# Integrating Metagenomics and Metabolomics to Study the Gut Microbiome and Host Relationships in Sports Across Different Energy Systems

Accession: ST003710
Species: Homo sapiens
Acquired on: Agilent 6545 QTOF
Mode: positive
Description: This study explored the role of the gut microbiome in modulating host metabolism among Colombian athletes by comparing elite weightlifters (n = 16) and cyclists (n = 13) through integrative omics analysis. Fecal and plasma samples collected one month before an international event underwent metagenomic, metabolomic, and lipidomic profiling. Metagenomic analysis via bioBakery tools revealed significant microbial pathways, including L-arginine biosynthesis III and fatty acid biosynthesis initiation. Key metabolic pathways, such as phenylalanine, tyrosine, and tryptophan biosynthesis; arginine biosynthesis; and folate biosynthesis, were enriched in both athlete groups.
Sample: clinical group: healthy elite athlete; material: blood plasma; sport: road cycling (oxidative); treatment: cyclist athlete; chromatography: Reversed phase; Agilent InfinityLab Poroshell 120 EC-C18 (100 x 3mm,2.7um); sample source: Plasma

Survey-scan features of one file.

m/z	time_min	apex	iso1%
544.338	12.06	1.5e5	28
104.107	12.06	5.7e4	5
184.074	12.06	4.4e4	9
1065.686	12.06	4.2e4	61
560.312	12.06	3.6e4	32
1067.668	12.06	2.8e4	60
1096.616	12.06	1.5e4	60
621.275	12.06	1.3e4	35
1054.686	12.06	1.1e4	133
1070.663	12.06	9.9e3	-
795.010	12.06	9.5e3	67
1001.694	12.08	1.0e4	-
480.346	12.09	1.4e5	26
502.327	12.09	8.8e3	22
445.296	12.19	3.7e4	31
399.251	12.19	3.4e4	20
271.205	12.19	9.5e3	-
299.163	12.19	9.4e3	-
522.356	12.23	1.8e5	28
233.190	12.23	2.0e4	19
544.338	12.23	1.6e4	36
572.372	12.24	2.0e4	33
510.357	12.26	1.1e5	27
532.338	12.26	1.1e4	31
101.060	12.37	7.8e3	-
326.379	12.39	1.1e5	28
510.357	12.42	1.9e5	28
508.377	12.42	8.3e4	29
532.338	12.44	1.5e4	26
548.372	12.46	5.2e4	31
223.064	12.46	8.4e3	-
447.311	12.49	7.9e3	-
270.316	12.51	7.6e3	18
149.045	12.54	8.1e3	-
223.064	12.56	2.2e4	17
355.071	12.56	9.3e3	-
281.052	12.56	8.3e3	-
225.043	12.56	7.8e3	-
243.175	12.57	1.7e4	-
762.559	12.60	1.5e4	51
